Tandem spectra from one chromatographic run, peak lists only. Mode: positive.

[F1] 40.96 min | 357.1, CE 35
104.9	30
133.0	62
161.0	364
165.0	39
165.8	33
177.1	524
178.0	803
195.0	123
196.0	105
203.2	27
204.2	47
216.0	29
236.1	28
237.4	36
286.1	41
312.3	70
322.2	80
328.0	35
340.1	999
341.1	43
345.7	27
351.6	40

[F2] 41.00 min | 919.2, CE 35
287.0	999
581.0	15

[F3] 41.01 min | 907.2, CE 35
287.0	431
287.8	460
299.0	639
300.3	111
404.3	188
430.1	298
443.7	300
449.2	999
450.2	705
547.5	134
550.4	179
618.6	146
631.5	203
703.1	147
744.3	299
760.6	372
777.3	312
815.9	407
826.0	200
840.8	351
861.2	152
888.1	576

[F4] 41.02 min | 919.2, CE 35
287.0	999
288.0	152

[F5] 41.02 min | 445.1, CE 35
144.9	154
175.0	51
177.0	968
269.0	645
271.1	79
283.0	80
329.0	158
335.3	195
352.3	167
353.1	999
367.3	157
371.5	102
380.6	92
383.3	116
398.7	98
400.2	53
401.1	140
403.1	62
426.5	440
427.3	474
436.3	155
437.0	75

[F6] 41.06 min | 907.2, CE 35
287.2	999
287.9	779
299.2	463
300.1	250
358.8	108
449.4	726
453.6	125
581.2	227
589.0	153
597.4	702
612.9	125
662.7	125
743.1	359
752.6	118
757.0	525
759.3	152
801.9	432
862.1	480
863.5	126
888.8	321

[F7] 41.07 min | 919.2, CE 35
287.0	999
581.0	14
852.4	14
853.2	12

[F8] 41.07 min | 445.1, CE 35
144.9	96
176.9	698
185.2	38
253.0	82
269.0	595
282.6	96
314.1	99
317.6	55
328.0	71
335.3	61
344.3	63
353.2	999
362.9	88
371.8	47
380.8	78
401.3	84
407.5	57
409.5	48
426.7	522
427.3	432
428.1	67
436.4	68

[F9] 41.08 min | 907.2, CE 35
287.1	188
287.9	635
361.2	409
445.0	384
449.2	514
451.2	311
452.1	208
592.7	816
595.6	337
611.1	135
614.2	443
673.0	480
697.4	502
717.5	240
734.9	420
777.7	307
841.3	486
864.4	390
889.4	253
890.2	999

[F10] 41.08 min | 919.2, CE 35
287.0	999
288.0	117

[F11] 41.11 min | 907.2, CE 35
288.0	949
289.3	478
299.2	729
299.9	378
342.1	999
407.1	330
450.3	502
547.7	320
568.3	409
600.2	224
613.1	398
655.9	311
679.2	593
684.1	269
701.7	259
725.2	198
744.3	216
757.2	372
784.6	303
887.3	215
888.9	629
889.8	223

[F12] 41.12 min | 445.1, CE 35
144.9	75
177.0	832
253.1	46
267.0	32
268.8	471
281.9	34
282.9	27
299.1	43
314.1	86
323.5	27
328.1	29
335.1	256
353.1	999
372.1	58
380.8	41
399.1	50
401.1	71
417.1	40
426.8	589
427.5	61
435.2	29
436.4	75

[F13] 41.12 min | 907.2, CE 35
288.1	625
299.1	382
299.9	192
397.5	316
451.0	897
519.0	556
632.6	487
741.1	101
774.3	503
778.1	276
864.1	173
872.3	369
880.6	172
886.9	999
889.2	235

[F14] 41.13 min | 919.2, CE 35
287.0	999
288.1	122
853.2	13

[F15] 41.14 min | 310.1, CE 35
176.9	999

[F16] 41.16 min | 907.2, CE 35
287.4	326
299.1	156
439.3	167
451.2	999
452.1	299
568.6	235
583.7	223
596.4	167
614.5	290
761.0	596
779.3	395
804.1	345
862.1	245
863.4	133
888.9	531

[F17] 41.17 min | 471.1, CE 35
169.0	41
177.1	98
185.9	104
205.2	38
223.0	999
227.2	54
231.0	44
245.3	37
262.1	58
309.0	174
335.2	51
339.2	36
347.1	181
375.4	89
427.3	66
428.0	66
435.7	46
452.5	172
453.3	193
454.2	44
460.5	106
462.2	71

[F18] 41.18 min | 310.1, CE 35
177.0	999

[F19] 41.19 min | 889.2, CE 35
287.0	999
581.1	13
739.3	18
757.1	35
871.0	15

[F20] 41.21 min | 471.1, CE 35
176.9	33
189.9	44
208.1	18
223.0	999
230.9	20
245.4	15
308.6	39
309.3	51
340.2	18
367.8	13
392.4	13
397.1	28
405.7	29
407.5	12
409.2	21
411.5	13
418.3	35
427.3	50
428.3	18
452.3	13
453.2	89
454.2	20

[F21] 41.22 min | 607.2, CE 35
359.2	148
423.3	222
433.3	106
441.2	285
442.0	193
445.3	134
459.1	518
460.3	224
469.0	92
477.3	119
507.3	100
536.3	90
547.6	121
558.4	208
559.3	376
565.9	153
570.5	244
571.5	258
588.3	746
589.3	999
591.8	103
598.6	90

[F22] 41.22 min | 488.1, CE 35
148.0	51
187.1	48
223.1	120
270.1	104
272.1	35
279.3	53
282.1	36
287.1	44
288.1	44
335.0	118
336.1	73
358.2	56
371.3	37
395.2	66
399.3	82
403.1	77
422.3	380
425.0	237
443.1	44
445.1	115
470.7	999
479.3	67

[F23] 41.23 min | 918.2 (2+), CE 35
321.0	23
339.1	28
571.3	190
601.9	35
749.3	15
785.5	21
786.2	22
852.1	453
861.4	32
865.2	61
1027.1	40
1067.7	16
1071.2	104
1203.2	999
1233.2	20
1364.8	59
1365.4	129
1497.2	373
1526.4	14
1527.3	113
1659.2	239
1703.2	35

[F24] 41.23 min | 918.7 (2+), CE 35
287.1	892
339.1	64
571.2	86
602.0	48
786.0	33
786.7	31
852.2	416
865.1	137
866.2	27
1027.2	39
1071.1	86
1203.1	999
1204.1	233
1365.2	196
1366.3	58
1497.1	244
1498.0	82
1527.2	68
1528.3	29
1659.2	139
1660.2	37
1703.2	33

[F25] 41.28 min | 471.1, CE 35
207.9	10
223.0	999
227.2	14
245.3	10
261.4	18
309.0	48
334.2	17
338.9	24
340.2	11
342.2	14
345.9	12
371.4	10
409.7	12
411.4	14
422.4	13
427.3	41
435.1	39
435.8	17
451.7	19
452.8	80
453.6	27
471.2	12

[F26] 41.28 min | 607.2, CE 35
191.0	129
323.2	132
359.0	246
423.3	209
441.3	648
444.6	410
445.4	422
459.3	255
460.3	184
505.4	184
517.7	170
545.4	131
547.9	168
553.3	324
558.8	284
566.0	220
571.2	481
577.0	189
588.2	981
589.3	999
591.1	164
593.1	220

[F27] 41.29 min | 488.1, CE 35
137.0	59
187.0	377
200.2	54
223.1	158
287.1	152
300.2	44
326.2	61
336.0	210
357.9	45
359.2	195
403.3	86
405.3	50
422.3	443
422.9	44
425.2	91
442.3	41
443.9	45
445.1	104
452.7	134
470.4	999
471.1	624
479.7	50

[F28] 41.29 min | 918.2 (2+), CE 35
321.0	20
339.0	93
571.1	153
602.1	40
683.2	11
733.1	23
785.6	40
786.2	60
852.1	394
852.9	23
865.1	65
1026.9	33
1071.2	106
1203.2	999
1334.9	13
1365.3	215
1497.2	457
1527.2	155
1659.4	204
1703.3	33

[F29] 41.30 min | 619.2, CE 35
177.0	80
195.0	999
219.0	55
231.0	136
237.0	133
242.8	22
248.8	46
261.0	52
273.0	45
285.1	51
303.0	65
320.5	25
371.0	70
389.0	141
407.0	192
424.9	189
443.0	719
531.8	24
570.6	19
582.1	31
600.4	76
601.3	53

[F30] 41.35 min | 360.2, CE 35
124.8	17
134.9	18
139.0	511
153.0	71
163.1	34
179.2	12
180.7	458
201.1	12
223.1	65
229.0	47
247.2	14
265.2	13
306.6	33
308.1	19
342.2	250
342.8	999
351.3	14

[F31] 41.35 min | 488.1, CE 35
187.1	158
223.1	999
270.2	195
288.3	137
300.2	122
333.2	107
335.2	96
336.1	62
359.2	52
377.8	96
398.3	77
405.4	90
422.2	367
423.2	166
425.0	196
437.7	129
442.8	110
461.6	57
469.5	54
470.6	575
471.2	68
479.1	157

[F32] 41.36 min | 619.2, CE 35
177.1	90
195.0	999
218.9	44
223.2	31
231.1	136
237.1	148
248.9	63
260.8	40
273.3	31
285.2	34
302.3	39
303.2	101
371.1	28
389.0	221
407.0	250
424.9	293
443.1	946
448.1	32
471.6	32
488.3	21
600.4	64
601.3	70

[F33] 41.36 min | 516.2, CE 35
190.0	16
208.0	10
223.0	999
230.9	29
435.0	17
470.8	68
497.3	12
498.4	12

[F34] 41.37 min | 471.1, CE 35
162.9	31
223.0	921
224.1	999
296.9	37
310.2	38
327.2	52
339.4	32
341.1	38
358.5	137
383.2	30
398.5	60
410.1	40
411.2	35
413.2	44
436.1	94
440.4	49
442.1	105
444.7	35
453.5	44
454.4	123
455.3	33
462.8	38

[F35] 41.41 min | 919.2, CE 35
287.0	999
571.1	13
852.2	21
853.0	25

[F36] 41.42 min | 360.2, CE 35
110.9	14
124.9	26
135.0	17
139.0	511
153.0	51
163.0	29
180.2	81
180.9	404
201.2	12
204.9	12
223.1	56
229.0	67
247.1	11
265.1	30
325.2	11
342.2	208
342.8	999
351.2	24

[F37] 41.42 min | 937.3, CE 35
309.2	215
314.9	194
339.1	347
467.3	402
481.3	479
514.3	216
543.5	259
571.0	999
621.3	681
642.5	255
643.2	270
657.6	607
659.6	923
671.2	903
679.5	718
693.3	150
727.4	374
759.9	705
865.2	353
893.3	347
901.4	857
920.2	184

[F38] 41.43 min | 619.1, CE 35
177.0	99
195.0	999
201.1	25
219.0	33
230.9	87
237.1	70
248.9	93
261.0	55
285.3	25
303.0	81
317.0	72
389.0	139
406.5	54
407.2	191
424.6	34
425.2	123
443.1	877
453.3	29
456.3	24
472.0	28
516.4	33
600.9	190

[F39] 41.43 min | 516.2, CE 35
208.0	11
223.0	999
230.8	27
435.1	20
470.8	62
471.9	14
498.3	22
499.3	16

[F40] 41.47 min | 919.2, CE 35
287.0	999
581.0	11

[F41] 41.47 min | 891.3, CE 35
287.0	999
288.1	600
289.2	67
309.0	79
421.1	27
433.3	33
451.1	74
470.9	29
583.0	31
597.3	33
673.0	28
704.9	36
723.2	37
728.9	28
741.1	93
758.5	57
759.2	194
819.1	39
837.2	78
855.1	80
872.4	38
873.2	131

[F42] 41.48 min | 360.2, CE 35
111.0	10
125.0	14
135.0	17
139.0	523
153.0	53
162.9	21
180.3	103
181.0	320
201.1	23
223.1	71
229.1	110
265.1	16
325.2	11
342.0	125
342.8	999
343.5	17

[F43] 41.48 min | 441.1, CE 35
132.9	20
193.0	999
231.0	11

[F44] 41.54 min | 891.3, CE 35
287.0	999
288.0	572
289.1	116
309.0	75
355.0	37
397.2	35
428.9	47
440.9	39
451.1	121
470.6	41
516.8	38
591.2	52
603.0	48
723.2	57
741.1	109
758.4	55
759.2	305
819.0	42
837.2	122
855.1	138
872.6	103
873.3	185

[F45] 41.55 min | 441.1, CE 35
133.0	20
193.0	999
230.9	12

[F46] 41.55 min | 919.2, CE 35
287.0	999
625.0	11
787.1	12

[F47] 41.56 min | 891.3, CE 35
287.0	603
288.1	999
289.2	438
290.3	99
309.3	82
330.2	150
451.0	114
453.3	110
470.2	96
471.8	103
591.0	87
624.9	102
724.0	183
740.9	118
759.1	111
760.2	520
838.3	111
855.3	126
856.3	594
872.9	277
873.6	177
874.3	634

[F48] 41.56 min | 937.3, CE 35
301.0	257
302.1	212
308.9	222
328.3	412
379.0	395
478.8	345
496.1	552
507.3	711
555.2	519
571.1	463
598.1	430
621.7	999
643.2	349
655.5	714
657.3	605
686.8	508
798.1	412
855.1	398
863.7	499
872.8	500
892.7	674
919.3	961

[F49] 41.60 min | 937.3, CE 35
267.1	654
301.2	282
352.2	254
397.3	395
444.1	140
481.0	999
621.3	289
642.3	189
759.5	754
817.2	189
919.6	330

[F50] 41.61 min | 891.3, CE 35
287.0	999
288.0	627
289.1	118
309.1	45
355.2	20
441.0	20
451.1	75
470.7	57
475.2	34
582.6	28
596.4	44
620.9	31
723.0	32
728.8	21
741.2	42
753.0	23
758.9	227
759.6	21
837.1	65
855.2	151
872.6	42
873.3	152

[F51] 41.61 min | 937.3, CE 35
282.3	305
368.5	174
443.2	327
463.2	153
465.3	174
493.5	553
526.0	146
571.2	181
579.0	160
612.1	196
621.2	132
637.3	341
658.2	268
710.4	296
727.2	133
736.4	821
805.2	188
865.4	152
889.4	284
902.5	999
919.0	334
920.5	755

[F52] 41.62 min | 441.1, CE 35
132.9	20
193.0	999
230.9	15

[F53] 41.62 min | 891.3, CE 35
287.1	999
288.1	555
289.1	314
290.1	203
367.9	151
462.1	149
470.5	201
471.6	167
476.3	188
518.7	195
592.0	446
598.2	258
640.3	156
753.9	254
755.3	153
759.4	479
760.2	352
845.4	368
855.5	294
856.4	246
871.2	213
873.9	692

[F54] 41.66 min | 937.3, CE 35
286.9	477
353.2	847
404.3	565
411.9	434
467.0	565
472.9	780
544.5	999
644.0	565
670.8	613
690.9	999
719.1	460
760.1	794
787.0	478
788.1	443
806.2	482
872.1	587
876.2	846
894.8	608
902.3	763
905.0	564
918.9	965
920.5	615

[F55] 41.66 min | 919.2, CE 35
287.0	999
288.1	151
581.1	11
787.2	26
788.3	10

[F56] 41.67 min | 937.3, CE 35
287.1	129
393.1	243
581.6	91
644.2	117
645.0	236
646.2	229
692.7	197
709.9	180
739.1	121
921.0	999

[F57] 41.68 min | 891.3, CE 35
287.1	999
288.1	553
289.2	386
290.2	217
433.2	206
477.9	227
520.1	163
528.4	236
583.4	166
584.3	224
590.3	319
597.4	186
657.1	157
675.9	221
744.5	206
759.9	483
763.4	203
785.9	264
856.2	244
860.7	212
873.1	250
874.3	764

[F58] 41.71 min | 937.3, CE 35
288.1	104
477.1	289
557.0	136
627.2	81
644.1	169
666.7	104
671.1	108
757.3	151
766.0	232
774.8	84
785.3	147
787.3	151
788.2	144
805.4	208
806.4	129
831.8	120
865.8	251
894.0	152
902.5	142
919.3	999
920.3	989
923.9	457

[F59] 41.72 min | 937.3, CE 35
286.9	577
462.4	798
541.9	947
656.4	528
691.7	359
792.2	600
864.4	400
894.0	201
903.6	999
906.6	737
921.6	951

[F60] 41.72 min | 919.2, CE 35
287.1	999
288.1	132
581.1	15
769.2	14
787.2	29
788.3	13

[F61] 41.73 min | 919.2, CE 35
287.0	999
288.0	550
289.1	68
582.2	12
752.2	11
770.3	43
771.3	13
788.2	73
789.1	34
884.2	16
902.2	43
903.2	22

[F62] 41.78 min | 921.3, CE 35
287.1	999
288.0	547
289.0	88
581.1	14
582.2	15
770.2	22
771.3	23
787.2	15
788.2	53
789.2	49
885.3	17
902.2	20
903.3	36

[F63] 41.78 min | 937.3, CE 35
422.0	266
452.5	109
585.2	382
645.6	340
761.2	253
791.1	883
903.4	132
921.5	999

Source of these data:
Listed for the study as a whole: Daucus carota, Capsicum annuum, Malus pumila, Brassica oleracea var. italica
Mass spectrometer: LTQ-FT (Thermo Fisher Scientific)
Sample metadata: isolate: KDRI2022_SE62_KP004; tissue: root; organism: Daucus carota
Dataset: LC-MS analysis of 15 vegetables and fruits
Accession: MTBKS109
